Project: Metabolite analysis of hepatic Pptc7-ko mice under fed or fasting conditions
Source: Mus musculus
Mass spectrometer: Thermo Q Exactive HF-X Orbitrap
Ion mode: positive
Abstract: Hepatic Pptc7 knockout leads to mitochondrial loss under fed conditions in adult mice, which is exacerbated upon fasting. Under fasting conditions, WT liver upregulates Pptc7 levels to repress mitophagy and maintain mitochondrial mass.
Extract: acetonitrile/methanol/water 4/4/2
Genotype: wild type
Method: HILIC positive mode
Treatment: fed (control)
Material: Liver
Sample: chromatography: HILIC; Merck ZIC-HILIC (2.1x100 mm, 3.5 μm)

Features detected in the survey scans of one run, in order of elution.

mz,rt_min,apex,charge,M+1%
307.147,6.26,2.4e6,-,-
171.149,6.26,1.5e6,1,12
184.063,6.26,7.5e5,-,-
201.991,6.26,4.6e5,-,-
194.154,6.27,9.8e5,1,18
202.366,6.27,6.8e5,-,-
432.383,6.27,3.4e5,-,-
332.315,6.32,8.9e5,-,-
814.533,6.32,7.6e5,-,-
123.055,6.33,2.1e6,-,-
102.092,6.34,4.3e6,-,-
812.518,6.37,1.3e6,1,53
148.060,6.37,7.7e5,-,-
810.500,6.37,4.1e5,1,50
188.164,6.38,1.3e6,-,-
74.097,6.38,1.2e6,-,-
142.122,6.38,6.8e5,-,-
146.154,6.38,5.2e5,-,-
195.087,6.38,3.8e5,-,-
146.117,6.38,3.7e5,-,-
792.551,6.39,3.7e6,1,43
767.539,6.39,2.8e6,-,-
86.097,6.39,2.3e6,-,-
788.517,6.39,1.9e6,1,45
104.107,6.39,1.8e6,-,-
283.093,6.39,5.3e5,-,-
625.517,6.39,5.3e5,1,33
390.357,6.39,4.0e5,-,-
649.518,6.39,4.0e5,-,-
815.537,6.39,3.7e5,-,-
134.043,6.40,4.7e5,-,-
79.990,6.44,4.1e6,-,-
133.051,6.44,5.2e5,-,-
262.166,6.45,1.2e6,-,-
123.117,6.45,4.3e5,-,-
244.227,6.46,3.5e5,-,-
123.055,6.48,2.0e6,-,-
218.138,6.49,1.7e6,-,-
166.072,6.50,1.1e6,-,-
174.075,6.50,9.3e5,-,-
263.159,6.50,4.3e5,-,-
808.485,6.54,1.0e6,1,46
162.149,6.55,2.2e6,1,12
623.502,6.55,1.9e6,1,45
173.082,6.55,1.6e6,-,-
802.476,6.55,8.6e5,1,51
177.138,6.56,9.6e5,-,-
284.098,6.56,5.0e5,-,-
164.056,6.56,4.3e5,-,-
762.504,6.57,3.0e6,1,48
234.152,6.57,6.5e5,-,-
784.487,6.57,6.3e5,-,-
893.462,6.57,3.5e5,-,-
333.274,6.58,3.9e5,-,-
345.220,6.60,3.5e5,-,-
362.326,6.61,2.8e6,1,20
738.505,6.62,1.8e6,1,51
599.502,6.62,7.6e5,1,46
460.268,6.62,7.1e5,-,-
100.051,6.62,5.9e5,-,-
785.490,6.62,3.5e5,-,-
194.009,6.65,9.1e5,-,-
760.489,6.66,4.5e5,1,50
313.103,6.67,1.5e6,1,15
224.019,6.67,5.1e5,-,-
299.232,6.67,4.4e5,-,-
207.149,6.68,4.3e5,-,-
293.895,6.71,5.2e5,-,-
250.129,6.72,4.1e5,-,-
148.025,6.73,2.1e6,-,-
112.095,6.73,3.4e5,-,-
237.108,6.74,8.3e5,-,-
330.336,6.74,7.3e5,-,-
233.914,6.74,4.1e5,-,-
742.536,6.75,3.8e6,1,42
744.552,6.76,2.6e6,1,51
265.100,6.76,2.2e6,1,12
316.222,6.77,3.4e6,-,-
120.966,6.77,1.3e6,-,-
273.217,6.77,5.3e5,-,-
601.518,6.77,4.8e5,1,47
205.943,6.77,4.4e5,-,-
438.196,6.77,4.2e5,-,-
303.308,6.77,3.7e5,-,-
687.441,6.78,5.0e5,-,-
360.361,6.78,4.0e5,-,-
317.226,6.80,5.5e5,-,-
277.921,6.81,5.9e5,-,-
285.289,6.81,5.7e5,-,-
432.274,6.82,3.1e6,1,29
107.967,6.82,2.8e6,-,-
332.330,6.83,3.4e6,1,26
148.993,6.83,2.7e6,-,-
104.107,6.83,2.6e6,1,6
714.505,6.83,9.2e5,1,44
334.294,6.83,8.4e5,-,-
139.123,6.83,7.9e5,-,-
270.315,6.83,5.3e5,-,-
727.465,6.83,3.8e5,-,-
239.105,6.83,3.6e5,-,-
192.944,6.84,7.4e5,-,-
190.020,6.84,4.2e5,-,-
218.943,6.84,4.2e5,-,-
575.503,6.85,6.9e5,1,50
234.077,6.86,6.3e5,-,-
265.154,6.87,3.8e5,-,-
233.971,6.87,3.5e5,-,-
473.264,6.88,3.6e5,-,-
480.277,6.89,2.9e6,1,34
721.505,6.89,1.6e6,1,55
313.284,6.89,1.6e6,-,-
560.262,6.89,1.4e6,1,30
539.283,6.89,1.1e6,1,18
726.461,6.89,8.6e5,-,-
892.693,6.89,5.4e5,-,-
645.239,6.89,3.7e5,-,-
238.143,6.89,3.6e5,-,-
235.913,6.89,3.5e5,-,-
356.279,6.90,2.3e6,1,24
158.154,6.90,1.5e6,-,-
305.303,6.90,1.1e6,-,-
124.112,6.90,9.6e5,-,-
272.294,6.90,7.6e5,-,-
208.918,6.90,6.7e5,-,-
123.117,6.90,5.5e5,-,-
245.266,6.90,4.2e5,-,-
138.055,6.91,2.0e6,-,-
208.082,6.91,1.3e6,-,-
106.046,6.91,8.8e5,-,-
144.138,6.91,8.8e5,-,-
136.940,6.91,8.7e5,-,-
204.141,6.91,4.5e5,-,-
113.107,6.92,5.7e5,-,-
281.135,6.92,3.4e5,-,-
212.095,6.93,1.7e6,-,-
160.037,6.93,5.2e5,-,-
214.252,6.93,5.0e5,-,-
329.279,6.93,4.0e5,-,-
244.263,6.94,2.6e6,-,-
889.526,6.94,7.8e5,1,60
502.293,6.94,7.0e5,1,28
865.526,6.94,6.9e5,1,57
365.277,6.94,4.5e5,-,-
152.948,6.94,3.4e5,-,-
115.123,6.95,1.8e6,-,-
701.408,6.95,1.5e6,1,52
286.310,6.95,1.1e6,-,-
332.096,6.95,1.0e6,-,-
526.292,6.95,8.9e5,-,-
165.113,6.95,7.8e5,-,-
914.531,6.95,7.7e5,1,75
157.105,6.95,4.2e5,-,-
343.295,6.96,1.3e6,1,22
240.232,6.96,4.8e5,-,-
314.288,6.96,4.0e5,-,-
125.107,6.97,2.2e6,-,-
148.042,6.97,8.3e5,-,-
931.525,6.97,4.0e5,-,-
246.242,6.98,3.5e6,1,16
267.116,6.98,3.2e6,-,-
130.086,6.98,2.1e6,-,-
307.043,6.98,1.6e6,-,-
913.527,6.98,1.4e6,-,-
210.098,6.98,7.9e5,-,-
171.112,6.98,4.0e5,-,-
929.502,6.98,3.9e5,-,-
482.323,6.98,3.9e5,-,-
917.556,6.98,3.8e5,-,-
941.557,6.98,3.4e5,-,-
102.128,6.99,3.5e6,-,-
141.138,6.99,7.3e5,-,-
306.209,6.99,4.5e5,-,-
472.266,6.99,3.8e5,-,-
196.180,7.00,1.7e6,-,-
306.263,7.00,7.8e5,-,-
884.544,7.00,6.6e5,1,83
563.264,7.00,6.4e5,1,53
223.127,7.00,5.1e5,-,-
259.282,7.00,4.4e5,-,-
91.055,7.00,4.2e5,-,-
108.081,7.00,3.7e5,-,-
304.248,7.00,3.6e5,-,-
86.097,7.01,3.2e6,-,-
256.299,7.01,2.1e6,-,-
909.544,7.01,1.6e6,1,73
258.169,7.01,1.5e6,-,-
305.189,7.01,1.5e6,-,-
625.518,7.01,9.4e5,1,50
872.556,7.01,8.6e5,1,64
240.102,7.01,7.9e5,-,-
306.191,7.01,6.1e5,-,-
878.567,7.01,5.3e5,-,-
332.279,7.01,4.7e5,-,-
268.119,7.01,4.6e5,-,-
651.534,7.01,4.5e5,-,-
860.616,7.02,2.0e6,1,53
845.528,7.02,2.0e6,1,66
887.561,7.02,1.8e6,1,50
904.588,7.02,1.8e6,1,53
852.548,7.02,1.3e6,1,57
